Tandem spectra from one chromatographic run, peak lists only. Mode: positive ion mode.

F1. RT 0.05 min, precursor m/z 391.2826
msms:
  279.1068: 76
  261.0186: 20
  166.9624: 22
  148.9825: 100
  113.0990: 33
  71.0970: 11

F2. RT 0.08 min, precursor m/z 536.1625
msms:
  503.1026: 3
  415.0344: 46
  359.0268: 16
  355.0696: 3
  344.9745: 22
  341.0160: 8
  326.9641: 5
  299.0603: 100
  281.0498: 73
  239.0938: 6
  225.0418: 4
  223.0622: 9
  221.0831: 10
  167.0544: 14
  149.0441: 54
  147.0648: 3

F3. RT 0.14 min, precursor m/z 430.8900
msms:
  414.7997: 3
  413.1105: 15
  412.2201: 3
  403.0296: 2
  388.2136: 2
  387.1859: 3
  386.2449: 6
  385.1821: 11
  369.3308: 3
  368.2883: 7
  367.2873: 4
  360.2314: 3
  343.0101: 17
  341.9783: 20
  341.0542: 12
  321.6730: 5
  320.8739: 100
  319.8350: 2
  318.8543: 39
  292.9748: 3
  277.2882: 4
  210.9105: 3
  208.9418: 11
  98.9856: 3

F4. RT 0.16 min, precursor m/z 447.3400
msms:
  438.5012: 5
  432.0421: 4
  431.0691: 100
  430.2610: 15
  429.1745: 18
  427.1632: 2
  405.2963: 2
  404.3754: 4
  403.2246: 3
  402.2732: 4
  389.3602: 3
  387.1631: 3
  384.2092: 9
  375.1713: 8
  366.0388: 6
  365.2878: 2
  360.0938: 4
  358.1392: 3
  356.1932: 3
  349.3369: 6
  341.2295: 4
  331.2798: 7
  327.1667: 3
  313.2264: 3
  307.2126: 27
  300.1046: 2
  293.1737: 11
  289.1205: 69
  288.2525: 10
  284.3260: 2
  281.1565: 2
  246.1170: 3
  148.9052: 9
  141.1462: 53
  99.0028: 9
  85.0407: 11

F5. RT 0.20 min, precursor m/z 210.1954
msms:
  193.1129: 5
  192.0522: 3
  167.0977: 18
  165.0702: 100
  153.1983: 2
  139.0373: 28

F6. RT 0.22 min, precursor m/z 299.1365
msms:
  299.1363: 29
  255.1103: 100
  238.0837: 8
  228.0869: 2
  214.0837: 15
  212.0682: 3
  184.0371: 3
  158.0215: 2

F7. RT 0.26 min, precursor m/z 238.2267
msms:
  221.2140: 9
  220.2735: 11
  219.1672: 5
  210.1502: 5
  197.0498: 2
  196.0310: 2
  195.1499: 7
  194.0764: 5
  193.1510: 17
  192.1250: 5
  181.1151: 4
  167.1064: 100
  166.1949: 6
  153.0704: 10
  152.1915: 3
  139.1384: 2
  122.1649: 3

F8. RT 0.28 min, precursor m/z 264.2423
msms:
  247.2396: 10
  246.2149: 7
  223.0508: 2
  221.1243: 8
  220.1167: 4
  219.1346: 9
  193.9983: 2
  193.1280: 100
  192.0893: 2
  191.0760: 31
  179.1005: 5
  167.0374: 5

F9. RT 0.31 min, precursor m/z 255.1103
msms:
  251.1385: 2
  238.0825: 20
  237.1866: 44
  236.2053: 3
  226.9393: 4
  226.0250: 100
  214.9133: 2
  214.0146: 15
  212.1497: 7
  211.1964: 3
  210.2301: 3
  196.0983: 2
  194.9078: 5
  185.1125: 3
  184.1407: 2
  183.1392: 3
  171.1299: 3
  167.2030: 2

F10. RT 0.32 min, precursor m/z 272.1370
msms:
  272.1369: 19
  238.0836: 2
  229.0947: 60
  228.0869: 26
  212.0680: 100
  188.0681: 4
  186.0525: 8
  185.0448: 6
  184.0370: 3
  158.0215: 8

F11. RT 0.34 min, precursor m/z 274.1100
msms:
  231.1085: 7
  231.0918: 8
  231.0628: 3
  230.1022: 9
  214.0836: 9
  214.0639: 9
  203.0315: 100
  201.0161: 8
  190.0840: 3

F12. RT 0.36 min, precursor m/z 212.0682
msms:
  200.0723: 3
  197.1598: 22
  196.1092: 7
  195.1616: 48
  194.1166: 100
  190.0515: 28
  189.1369: 3
  185.0634: 2
  184.0860: 60
  183.1917: 3
  182.1648: 4
  177.2272: 6
  175.0550: 5
  171.0153: 24
  169.0866: 30
  168.1210: 23
  167.1344: 19
  162.0724: 8
  157.9956: 10
  154.1401: 24
  153.0804: 14
  152.1232: 85
  150.1130: 16
  142.0208: 3
  141.1801: 5
  136.1031: 7
  127.0850: 6
  123.0683: 4
  115.1563: 4
  101.0647: 5
  100.0844: 5
  98.1295: 2

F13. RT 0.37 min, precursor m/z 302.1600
msms:
  300.1002: 12
  273.1419: 6
  259.1226: 5
  259.0938: 3
  258.1154: 6
  242.1133: 11
  231.0900: 23
  231.0628: 100
  230.0993: 5
  230.0838: 6
  229.0472: 12
  216.0990: 2
  214.0636: 40

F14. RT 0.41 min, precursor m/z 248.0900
msms:
  230.8433: 5
  204.9754: 100
  203.9829: 45
  202.9842: 14
  188.0626: 3

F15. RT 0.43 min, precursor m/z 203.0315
msms:
  193.9574: 3
  185.9588: 9
  185.0674: 14
  184.0758: 3
  175.1551: 3
  161.9068: 100
  161.0179: 5
  159.9466: 3
  159.0481: 22
  157.0531: 6
  147.1234: 2
  142.9729: 10
  142.0528: 12
  115.0995: 10
  114.0898: 57

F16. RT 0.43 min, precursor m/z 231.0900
msms:
  229.0936: 2
  229.0472: 8
  214.0836: 31
  214.0642: 18
  199.0276: 3
  197.0321: 4
  190.0840: 13
  190.0639: 4
  189.0319: 3
  188.0683: 6
  187.0605: 100
  187.0405: 22
  180.0634: 3
  178.0239: 9
  174.0518: 6
  173.0571: 2
  171.0221: 2
  164.0447: 9
  164.0245: 3
  162.0529: 5
  162.0328: 2
  161.0215: 3
  161.0011: 6
  160.0372: 6
  160.0173: 2
  146.0343: 21
  146.0139: 5
  144.0186: 3
  143.0108: 3
  142.9904: 2

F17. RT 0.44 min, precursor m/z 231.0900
msms:
  214.0377: 100
  190.0318: 16
  188.0137: 6
  186.9774: 23
  174.0828: 6

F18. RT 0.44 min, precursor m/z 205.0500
msms:
  205.0474: 100
  203.0320: 1
  203.0116: 12
  189.0637: 2
  189.0435: 1
  188.0209: 2
  179.0683: 1
  178.0240: 3
  178.0036: 1
  174.0403: 2
  174.0199: 1
  173.0124: 4
  164.0448: 4
  164.0246: 1
  163.0369: 7
  163.0168: 5
  162.0092: 1
  161.0577: 17
  161.0376: 5
  161.0202: 1
  161.0013: 6
  159.0421: 2
  159.0220: 3
  146.0344: 10
  146.0144: 2
  145.9975: 1
  145.0267: 2
  145.0063: 3
  143.9986: 2
  143.0110: 2
  142.9907: 2
  140.9953: 2
  116.9954: 1
  114.9797: 1

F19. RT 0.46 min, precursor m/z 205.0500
msms:
  188.1413: 9
  187.2092: 13
  186.1443: 5
  182.0467: 7
  177.0957: 3
  175.2249: 2
  163.9513: 100
  162.1116: 4
  161.1002: 23
  149.0610: 12
  145.1023: 6
  144.0439: 3
  135.1078: 7
  134.1240: 2
  121.1267: 5
  116.1147: 4
  115.1073: 2
  109.1508: 2

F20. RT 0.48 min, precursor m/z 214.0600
msms:
  198.8641: 28
  197.8810: 6
  197.1292: 100
  196.1275: 62
  195.2040: 11
  192.0878: 5
  190.9594: 4
  186.0413: 65
  185.1526: 8
  183.0388: 6
  180.0557: 4
  179.0227: 5
  178.1856: 19
  173.9775: 6
  172.9749: 92
  172.0648: 11
  170.9880: 13
  169.9847: 8
  169.1209: 32
  168.1993: 18
  161.1129: 4
  157.9914: 76
  153.1557: 17
  150.1264: 4
  146.0941: 7
  143.9022: 11
  142.9897: 6
  141.0750: 8
  140.1083: 3
  138.0795: 3
  135.0740: 5
  127.0623: 8
  126.1579: 11
  116.1091: 4
  85.0216: 5
  83.0528: 6

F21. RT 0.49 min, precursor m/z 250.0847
msms:
  250.0847: 100
  233.0585: 1
  208.0753: 2
  207.0623: 2
  207.0245: 18
  206.0946: 1
  206.0293: 5
  206.0066: 1
  205.0261: 2
  205.0092: 3
  204.0140: 1
  193.1689: 1
  190.0456: 2
  179.1537: 1
  173.0376: 2
  171.0219: 2
  162.0326: 1
  162.0146: 2
  147.0220: 1
  145.0065: 1
  142.9906: 1

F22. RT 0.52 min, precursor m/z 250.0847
msms:
  233.2042: 7
  232.1043: 10
  228.2670: 2
  209.0302: 3
  208.1232: 2
  207.0201: 84
  206.0259: 100
  205.0179: 20
  193.2414: 5
  190.0287: 3
  179.0774: 2
  165.1795: 3
  142.1206: 3

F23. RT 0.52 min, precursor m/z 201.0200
msms:
  201.0161: 100
  185.0324: 5
  177.9800: 5
  175.0370: 5
  173.9927: 5
  170.0091: 4
  160.0135: 11
  159.9695: 16
  159.0058: 14
  157.0264: 38
  142.0030: 18
  140.9953: 4
  139.9875: 3
  133.9905: 1
  125.9718: 3
  118.9670: 2
  115.9800: 1
  114.1149: 2
  100.9564: 1

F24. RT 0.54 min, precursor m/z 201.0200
msms:
  184.0993: 5
  183.0996: 10
  159.9362: 100
  158.1370: 4
  157.1062: 4
  114.0782: 14
  113.0684: 3

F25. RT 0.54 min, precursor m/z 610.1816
msms:
  425.3260: 2
  418.9934: 8
  415.0357: 10
  400.9835: 13
  355.0685: 100
  344.9759: 6
  299.0608: 20
  285.0085: 34
  281.0502: 14
  266.9978: 4
  239.0940: 13
  225.0421: 3
  221.0835: 28
  167.0552: 4
  149.0442: 16

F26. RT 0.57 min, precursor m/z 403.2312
msms:
  365.6665: 6
  359.1537: 7
  344.8651: 10
  318.9181: 30
  301.9101: 18
  300.9083: 100
  231.0907: 16
  229.0930: 14
  202.2156: 68
  184.9621: 6
  180.0162: 6
  138.8350: 6
  137.8757: 6
  113.8474: 5

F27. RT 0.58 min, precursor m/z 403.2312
msms:
  386.2865: 14
  385.2621: 59
  380.8375: 18
  375.2084: 4
  368.2296: 6
  365.2967: 9
  363.0502: 9
  361.9833: 19
  360.9224: 9
  360.1215: 20
  359.0971: 100
  358.3452: 35
  347.2759: 7
  346.0265: 18
  344.0223: 5
  343.2244: 17
  340.9796: 9
  340.1213: 8
  332.3009: 20
  331.2367: 7
  329.1322: 8
  319.1824: 18
  317.1295: 6
  315.0136: 11
  294.0933: 6
  286.2211: 6
  275.1739: 29
  274.1907: 5
  273.0594: 35
  249.2600: 6
  246.0138: 8
  245.1682: 6
  241.0035: 5
  202.9378: 9
  202.1230: 80
  124.9919: 7

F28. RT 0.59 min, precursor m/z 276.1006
msms:
  244.0852: 5
  235.0555: 7
  234.0892: 5
  234.0606: 21
  233.0573: 9
  232.0450: 17
  231.0424: 8
  218.0769: 9
  216.0790: 7
  208.0742: 17
  207.0243: 100
  206.0791: 2
  206.0301: 3
  205.0087: 34
  200.0302: 7
  199.0277: 5
  190.0448: 2
  175.0530: 2
  175.0097: 4
  173.0374: 7
  172.0233: 2
  171.0217: 5
  165.0145: 2
  163.0351: 4
  162.9985: 5
  161.0193: 3
  161.0010: 4
  147.0040: 2
  142.9908: 2

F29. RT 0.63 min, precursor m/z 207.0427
msms:
  190.1559: 12
  189.2088: 100
  167.1752: 4
  165.9868: 6
  165.2027: 8
  164.0266: 9
  163.1247: 24
  162.0704: 6
  161.1036: 2
  151.1555: 16
  149.1942: 6
  148.0166: 10
  147.1493: 5
  137.1261: 3
  131.0701: 3
  120.9450: 6
  119.1486: 5

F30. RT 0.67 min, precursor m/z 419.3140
msms:
  410.4239: 4
  402.0457: 9
  401.1101: 12
  393.1812: 2
  392.3421: 3
  383.1523: 3
  377.8654: 4
  377.0098: 3
  376.1428: 3
  375.1271: 16
  374.1831: 6
  373.1046: 4
  363.2368: 2
  361.4106: 3
  360.8046: 3
  359.6917: 3
  359.0412: 14
  357.2681: 2
  356.3004: 4
  348.3292: 13
  347.3619: 2
  330.9480: 4
  316.0047: 8
  315.0982: 3
  305.1450: 2
  293.1464: 36
  287.0697: 2
  275.0805: 100
  265.2188: 4
  262.2121: 2
  246.0561: 7
  166.9770: 2
  153.1084: 2
  148.9445: 19
  127.0485: 51
  85.0972: 14

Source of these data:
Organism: Mus musculus
MS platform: LTQ Orbitrap Velos
Run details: time: 1 days; material: lung; method: lipidomics LC-MS/MS positive mode, LTQ Orbitrap Velos
Data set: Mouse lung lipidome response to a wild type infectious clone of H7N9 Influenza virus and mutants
